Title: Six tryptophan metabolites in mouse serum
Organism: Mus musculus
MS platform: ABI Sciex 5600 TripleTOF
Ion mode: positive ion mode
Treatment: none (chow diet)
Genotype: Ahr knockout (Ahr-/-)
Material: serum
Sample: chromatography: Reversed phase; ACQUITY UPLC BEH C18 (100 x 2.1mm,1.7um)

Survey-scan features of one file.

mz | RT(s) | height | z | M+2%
262.0134 | 127 | 3.2e3 | - | -
366.0605 | 127 | 2.5e3 | - | -
263.0203 | 127 | 2.1e3 | - | -
367.0674 | 127 | 2.1e3 | - | -
127.0363 | 127 | 1.7e3 | - | -
132.1017 | 130 | 2.2e4 | 1 | -
86.0960 | 130 | 1.1e4 | 1 | -
291.0700 | 132 | 4.9e3 | 1 | -
137.0452 | 132 | 3.7e3 | 1 | -
153.0655 | 140 | 2.6e3 | - | -
155.0813 | 143 | 1.6e3 | - | -
132.1014 | 145 | 2.8e4 | 1 | 1
86.0958 | 145 | 9.4e3 | 1 | -
160.0752 | 150 | 3.6e4 | 1 | 1
177.1014 | 150 | 3.5e3 | - | -
294.1545 | 153 | 2.0e4 | - | -
276.1438 | 153 | 9.2e3 | 1 | -
316.1362 | 153 | 1.9e3 | - | -
173.0782 | 161 | 5.4e3 | - | -
192.0653 | 168 | 2.9e3 | - | -
311.1235 | 174 | 1.5e4 | - | -
247.1285 | 174 | 2.7e3 | - | -
166.0858 | 179 | 9.6e4 | 1 | -
120.0802 | 179 | 8.4e4 | 1 | -
103.0538 | 179 | 4.3e3 | 1 | -
131.0488 | 179 | 3.4e3 | - | -
188.0678 | 179 | 2.5e3 | - | -
149.0594 | 179 | 2.5e3 | - | -
240.1023 | 181 | 1.8e3 | - | -
328.1391 | 207 | 6.2e3 | 1 | 2
310.1282 | 207 | 3.0e3 | 1 | 10
205.0152 | 207 | 1.6e3 | - | -
297.1452 | 212 | 1.5e3 | 1 | -
225.0734 | 215 | 1.8e3 | - | -
217.1042 | 220 | 1.1e4 | - | -
232.1545 | 225 | 2.9e4 | 1 | -
367.1494 | 231 | 2.3e4 | - | -
146.0593 | 233 | 6.0e3 | - | -
275.1103 | 246 | 1.5e3 | - | -
196.0841 | 254 | 1.5e3 | - | -
227.0890 | 257 | 3.3e4 | - | -
169.0854 | 257 | 8.4e3 | - | -
123.0798 | 257 | 5.3e3 | - | -
187.0958 | 257 | 2.7e3 | - | -
231.1202 | 257 | 2.5e3 | - | -
258.0182 | 257 | 2.1e3 | - | -
195.0623 | 264 | 4.9e3 | - | -
213.0728 | 264 | 2.9e3 | - | -
173.0801 | 264 | 1.8e3 | - | -
246.1703 | 285 | 5.1e3 | 1 | -
653.6329 | 290 | 1.5e3 | - | -
599.6147 | 293 | 7.6e4 | 3 | -
334.1397 | 293 | 4.5e3 | - | -
463.1910 | 293 | 2.7e3 | - | -
349.1836 | 298 | 5.6e3 | - | -
209.0786 | 306 | 1.4e3 | - | -
227.0891 | 313 | 1.2e4 | 1 | -
187.0966 | 313 | 6.8e3 | 1 | -
319.1729 | 316 | 3.3e3 | - | -
227.0890 | 324 | 4.9e3 | - | -
187.0963 | 324 | 2.8e3 | - | -
209.0785 | 332 | 2.4e4 | - | -
123.0799 | 332 | 2.8e3 | 1 | -
169.0857 | 332 | 1.8e3 | - | -
141.0907 | 332 | 1.7e3 | - | -
289.1625 | 334 | 2.2e3 | 1 | -
245.1379 | 339 | 2.0e3 | - | -
821.3692 | 342 | 4.6e5 | 2 | -
820.8678 | 345 | 2.5e5 | - | -
547.9144 | 345 | 8.0e4 | - | -
548.2491 | 345 | 3.3e4 | - | -
832.8625 | 345 | 1.2e4 | - | -
565.8872 | 345 | 9.2e3 | - | -
847.8253 | 345 | 6.4e3 | - | -
271.1150 | 345 | 1.6e3 | - | -
770.3444 | 350 | 2.0e4 | - | -
225.1095 | 350 | 1.6e3 | - | -
253.1048 | 355 | 2.5e3 | 1 | -
307.0795 | 360 | 4.8e3 | - | -
197.0785 | 360 | 2.4e3 | - | -
333.1886 | 363 | 1.7e3 | 1 | -
241.1049 | 376 | 1.8e4 | 1 | -
201.1124 | 376 | 1.1e4 | 1 | -
447.0926 | 376 | 2.2e3 | - | -
206.0813 | 383 | 3.4e3 | - | -
241.1047 | 386 | 8.2e3 | - | -
377.2146 | 386 | 1.6e3 | 1 | -
255.1204 | 386 | 1.4e3 | - | -
285.1298 | 394 | 2.1e3 | - | -
241.1041 | 399 | 2.9e4 | 1 | -
334.0854 | 404 | 2.5e3 | - | -
285.1308 | 404 | 1.5e3 | - | -
223.0944 | 409 | 2.4e3 | - | -
421.2407 | 409 | 1.5e3 | 1 | -
109.1006 | 417 | 2.0e3 | - | -
167.1041 | 417 | 2.0e3 | - | -
211.0941 | 440 | 4.7e4 | - | -
171.1015 | 440 | 3.9e4 | - | -
125.0958 | 440 | 2.2e4 | - | -
283.0506 | 440 | 3.9e3 | - | -
284.0564 | 440 | 2.2e3 | 1 | -
267.1202 | 443 | 2.0e3 | - | -
215.1278 | 446 | 2.3e4 | 1 | -
311.1471 | 448 | 2.4e3 | 1 | -
195.0992 | 448 | 2.0e3 | - | -
255.1202 | 453 | 3.9e4 | 1 | -
185.1144 | 453 | 7.7e3 | - | -
233.1382 | 453 | 5.9e3 | - | -
327.0770 | 453 | 2.4e3 | - | -
278.1974 | 453 | 1.5e3 | - | -
277.1020 | 453 | 1.4e3 | - | -
313.1623 | 461 | 1.5e4 | - | -
273.1697 | 461 | 8.6e3 | - | -
299.1468 | 461 | 2.1e3 | 1 | -
255.1588 | 461 | 1.7e3 | - | -
344.0922 | 461 | 1.7e3 | - | -
195.0991 | 466 | 2.1e3 | - | -
977.4920 | 469 | 1.3e4 | 1 | -
977.2413 | 469 | 1.1e4 | 2 | -
977.9934 | 469 | 5.3e3 | - | -
982.7360 | 469 | 4.3e3 | 2 | -
982.4876 | 469 | 2.6e3 | 2 | -
333.1449 | 477 | 4.8e3 | - | -
54.0085 | 487 | 7.9e3 | - | -
237.1100 | 492 | 2.8e3 | - | -
281.1368 | 500 | 1.8e3 | - | -
333.1450 | 505 | 4.9e3 | - | -
139.1111 | 508 | 1.7e3 | - | -
496.2732 | 510 | 3.8e3 | 1 | -
514.2830 | 510 | 3.2e3 | - | -
554.2744 | 510 | 2.2e3 | - | -
515.2825 | 513 | 3.2e3 | - | -
225.1100 | 516 | 2.1e3 | - | -
292.2125 | 516 | 2.1e3 | - | -
327.1781 | 516 | 1.9e3 | - | -
185.1170 | 516 | 1.9e3 | - | -
341.0921 | 516 | 1.7e3 | - | -
269.1364 | 518 | 2.7e5 | - | -
229.1437 | 518 | 2.5e5 | 1 | 2
270.1407 | 518 | 2.4e5 | 1 | -
546.2124 | 518 | 3.4e4 | 1 | 16
537.2647 | 518 | 2.6e4 | 1 | 6
247.1543 | 518 | 1.7e4 | 1 | -
531.2485 | 518 | 1.4e4 | 1 | -
171.1013 | 518 | 9.8e3 | 1 | -
291.1185 | 518 | 8.7e3 | 1 | -
549.2202 | 518 | 8.0e3 | 1 | 33
559.2457 | 518 | 6.5e3 | 1 | 10
300.0665 | 518 | 6.1e3 | - | -
125.0954 | 518 | 5.1e3 | - | -
301.0713 | 518 | 2.7e3 | - | -
544.2176 | 518 | 2.5e3 | - | -
211.1329 | 518 | 2.5e3 | 1 | -
568.1925 | 518 | 2.2e3 | 1 | -
837.3281 | 518 | 1.9e3 | 1 | -
590.1763 | 518 | 1.8e3 | - | -
552.2196 | 518 | 1.7e3 | - | -
274.9948 | 518 | 1.6e3 | - | -
303.0752 | 518 | 1.5e3 | 1 | 59
228.4235 | 518 | 1.5e3 | - | -
318.6541 | 518 | 1.5e3 | - | -
407.2790 | 547 | 3.3e3 | - | -
371.2582 | 554 | 5.8e3 | 1 | -
387.2522 | 554 | 1.6e3 | 1 | -
389.2685 | 560 | 7.0e3 | 1 | -
447.2710 | 560 | 3.0e3 | 1 | 9
480.2777 | 562 | 2.5e4 | - | -
481.2809 | 562 | 1.3e4 | 1 | -
462.2671 | 562 | 2.8e3 | - | -
295.1519 | 562 | 1.6e3 | - | -
498.2880 | 565 | 1.3e4 | 1 | 9
538.2803 | 565 | 1.1e4 | 1 | 9
516.2986 | 565 | 8.2e3 | 1 | 12
353.2474 | 565 | 3.6e3 | 1 | -
560.2611 | 565 | 2.3e3 | 1 | 13
569.2100 | 565 | 1.6e3 | 1 | 26
407.2785 | 575 | 6.0e3 | 1 | -
369.1520 | 575 | 3.8e3 | - | -
283.1519 | 578 | 9.7e4 | 1 | 2
243.1592 | 578 | 2.2e4 | - | -
261.1699 | 578 | 1.6e4 | 1 | -
565.2951 | 578 | 3.1e3 | 1 | -
306.2274 | 578 | 3.1e3 | - | -
305.1341 | 578 | 2.3e3 | - | -
355.1076 | 578 | 1.9e3 | - | -
327.1776 | 583 | 3.1e4 | - | -
287.1852 | 583 | 9.4e3 | - | -
496.2719 | 583 | 6.4e3 | 1 | -
536.2633 | 583 | 3.8e3 | 1 | -
514.2827 | 585 | 1.1e4 | 1 | 14
199.1328 | 588 | 6.9e3 | - | -
239.1258 | 588 | 5.2e3 | - | -
153.1272 | 588 | 1.7e3 | - | -
328.1811 | 591 | 5.0e3 | - | -
407.2789 | 591 | 3.4e3 | - | -
359.2581 | 593 | 4.0e3 | - | -
225.1097 | 596 | 7.8e3 | - | -
185.1166 | 596 | 2.4e3 | - | -
371.2578 | 596 | 1.4e3 | - | -
213.1095 | 598 | 8.4e3 | 1 | -
